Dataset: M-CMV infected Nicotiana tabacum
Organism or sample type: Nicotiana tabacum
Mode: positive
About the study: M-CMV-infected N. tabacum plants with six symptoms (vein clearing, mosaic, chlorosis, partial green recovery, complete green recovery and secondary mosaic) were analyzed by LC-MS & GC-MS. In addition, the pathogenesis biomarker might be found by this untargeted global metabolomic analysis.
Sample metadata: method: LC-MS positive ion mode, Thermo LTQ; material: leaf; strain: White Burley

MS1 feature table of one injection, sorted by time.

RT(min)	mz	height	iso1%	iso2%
4.69	880.9	1.5e4	-	-
4.70	390.4	4.2e4	-	-
4.70	174.1	2.0e4	-	-
4.70	363.4	1.8e4	-	-
4.70	734.2	1.5e4	-	-
4.70	793.6	1.4e4	-	-
4.70	385.5	1.4e4	-	-
4.71	235.2	5.4e4	-	-
4.71	236.1	2.5e4	-	-
4.71	411.4	1.5e4	-	-
4.71	138.1	1.3e4	-	-
4.71	290.3	1.3e4	-	-
4.71	835.0	6.2e4	-	-
4.71	389.4	5.1e4	-	-
4.71	295.2	3.3e4	-	-
4.71	118.1	3.1e4	-	-
4.71	525.5	2.8e4	-	-
4.71	838.4	2.4e4	43	-
4.71	172.1	1.6e4	-	-
4.71	522.2	1.5e4	-	-
4.71	684.3	1.4e4	-	-
4.72	885.6	2.2e4	-	-
4.72	518.2	2.2e4	-	-
4.72	849.3	2.1e4	-	-
4.72	664.1	1.6e4	-	-
4.72	794.4	1.5e4	-	-
4.73	436.2	6.4e4	36	-
4.73	339.4	5.8e4	32	-
4.73	223.1	5.8e4	-	-
4.73	239.2	3.9e4	-	-
4.73	343.4	3.0e4	-	-
4.73	441.4	2.6e4	-	-
4.73	789.6	2.3e4	-	-
4.73	152.1	2.2e4	-	-
4.73	539.6	1.7e4	-	-
4.73	843.3	1.6e4	-	-
4.73	245.1	1.3e4	-	-
4.74	338.3	4.4e4	-	-
4.74	476.1	4.0e4	48	-
4.74	543.5	2.1e4	-	-
4.74	880.2	1.9e4	-	-
4.74	365.4	1.6e4	-	-
4.74	103.0	1.3e4	-	-
4.74	700.3	1.3e4	-	-
4.74	686.5	1.3e4	-	-
4.74	317.3	2.8e4	-	-
4.74	788.4	2.1e4	-	-
4.74	688.5	2.0e4	-	-
4.74	294.6	1.6e4	-	-
4.74	649.6	1.3e4	-	-
4.75	501.4	4.8e4	-	-
4.75	845.1	2.9e4	-	-
4.75	558.4	1.4e4	-	-
4.75	432.2	1.3e4	-	-
4.76	498.7	1.4e4	-	-
4.77	804.8	5.4e4	-	-
4.77	213.2	3.2e4	-	-
4.77	389.4	2.2e4	-	-
4.77	252.2	1.8e4	-	-
4.77	566.7	1.4e4	-	-
4.77	243.1	1.4e4	-	-
4.77	442.2	4.5e4	-	-
4.77	447.5	2.5e4	-	-
4.77	877.3	1.6e4	-	-
4.77	666.5	1.6e4	56	-
4.77	911.5	1.4e4	-	-
4.78	812.4	3.6e4	-	-
4.78	567.7	2.2e4	43	-
4.78	879.5	2.1e4	-	-
4.78	354.1	2.0e4	-	-
4.79	391.4	6.7e4	-	-
4.79	105.2	4.3e4	-	-
4.79	686.2	3.6e4	-	-
4.79	691.6	3.5e4	-	-
4.79	94.2	3.4e4	-	-
4.79	359.4	2.5e4	-	-
4.79	588.2	2.5e4	-	-
4.79	518.4	2.4e4	-	-
4.79	386.2	2.4e4	-	-
4.79	263.3	2.2e4	-	-
4.79	478.7	1.6e4	-	-
4.79	685.4	1.3e4	-	-
4.79	286.3	1.3e4	-	-
4.80	422.3	6.1e4	39	-
4.80	427.3	5.4e4	36	-
4.80	529.5	4.4e4	-	-
4.80	416.2	4.0e4	33	-
4.80	421.6	2.9e4	-	-
4.80	669.4	1.8e4	-	-
4.80	910.7	1.8e4	-	-
4.81	545.5	4.2e4	-	-
4.81	356.1	3.3e4	-	-
4.81	818.5	2.7e4	-	-
4.81	874.7	1.7e4	-	-
4.81	589.2	1.3e4	-	-
4.82	527.6	3.8e4	-	-
4.82	881.0	3.4e4	-	-
4.82	92.3	2.2e4	-	-
4.82	891.4	2.0e4	-	-
4.82	213.1	6.7e4	-	-
4.82	701.5	3.1e4	-	-
4.82	385.4	3.1e4	-	-
4.82	454.2	2.7e4	-	-
4.82	384.4	2.3e4	-	-
4.82	642.6	2.2e4	-	-
4.82	322.1	2.0e4	-	-
4.82	794.7	1.9e4	-	-
4.82	643.6	1.8e4	-	-
4.82	341.4	1.4e4	-	-
4.83	293.2	2.8e4	-	-
4.83	383.3	2.1e4	-	-
4.83	406.6	3.7e4	-	-
4.83	692.6	1.7e4	-	-
4.83	459.5	1.7e4	-	-
4.83	419.3	1.5e4	-	-
4.83	962.5	1.5e4	-	-
4.83	776.8	1.3e4	-	-
4.84	904.2	4.3e4	26	-
4.84	372.1	2.9e4	-	-
4.84	958.3	2.9e4	-	-
4.84	505.5	2.5e4	-	-
4.84	272.3	2.3e4	-	-
4.84	504.4	2.3e4	-	-
4.84	789.4	2.2e4	-	-
4.84	687.3	2.2e4	-	-
4.84	496.6	1.9e4	41	-
4.84	160.2	1.7e4	-	-
4.84	441.3	1.6e4	-	-
4.84	978.8	1.6e4	-	-
4.84	500.3	1.6e4	-	-
4.84	605.7	1.6e4	-	-
4.84	537.2	1.6e4	-	-
4.84	882.7	1.4e4	-	-
4.84	693.7	1.3e4	-	-
4.85	594.4	3.0e4	-	-
4.85	456.1	2.8e4	40	-
4.85	480.2	2.2e4	-	-
4.85	461.5	1.9e4	-	-
4.85	260.3	1.7e4	-	-
4.85	510.2	1.6e4	-	-
4.85	491.1	1.5e4	-	-
4.85	926.3	1.5e4	-	-
4.85	820.2	1.4e4	-	-
4.85	670.0	1.3e4	-	-
4.85	604.5	1.3e4	-	-
4.86	175.1	1.6e4	-	-
4.86	528.6	1.4e4	-	-
4.86	943.8	1.3e4	-	-
4.86	231.2	3.5e4	-	-
4.86	522.2	3.3e4	-	-
4.86	593.6	2.6e4	-	-
4.86	663.8	2.0e4	-	-
4.86	579.2	1.4e4	-	-
4.86	571.5	1.3e4	-	-
4.87	339.3	3.6e4	-	-
4.87	334.2	3.4e4	-	-
4.87	902.3	1.9e4	-	-
4.87	270.3	1.4e4	-	-
4.88	450.3	7.0e4	-	-
4.88	455.4	4.1e4	-	-
4.88	543.5	3.0e4	-	-
4.88	899.2	2.1e4	-	-
4.88	251.3	1.6e4	-	-
4.88	668.5	1.4e4	-	-
4.88	445.2	4.6e4	28	-
4.88	464.0	2.0e4	-	-
4.88	540.5	2.0e4	-	-
4.89	250.2	5.4e4	-	-
4.89	232.0	2.8e4	-	-
4.89	577.9	1.9e4	-	-
4.89	299.2	1.9e4	-	-
4.89	436.5	1.6e4	-	-
4.89	909.7	1.5e4	-	-
4.90	295.9	3.1e4	-	-
4.90	581.4	1.6e4	-	-
4.90	331.3	1.4e4	-	-
4.90	731.7	3.8e4	41	-
4.90	812.7	3.1e4	70	-
4.90	451.3	2.3e4	-	-
4.90	191.2	2.1e4	-	-
4.90	614.1	1.9e4	-	-
4.90	726.3	1.9e4	57	-
4.90	145.1	1.7e4	-	-
4.90	263.2	1.5e4	-	-
4.90	615.5	1.4e4	-	-
4.90	414.4	1.4e4	-	-
4.91	523.3	3.4e4	-	-
4.91	531.6	2.9e4	42	-
4.91	814.5	1.8e4	-	-
4.91	860.7	1.5e4	-	-
4.92	244.3	7.3e4	-	-
4.92	322.2	4.8e4	-	-
4.92	509.3	4.2e4	-	-
4.92	286.5	3.6e4	-	-
4.92	439.1	2.8e4	-	-
4.92	319.3	2.5e4	-	-
4.92	461.4	2.4e4	-	-
4.92	413.3	2.3e4	-	-
4.92	310.2	2.2e4	-	-
4.92	666.4	1.7e4	-	-
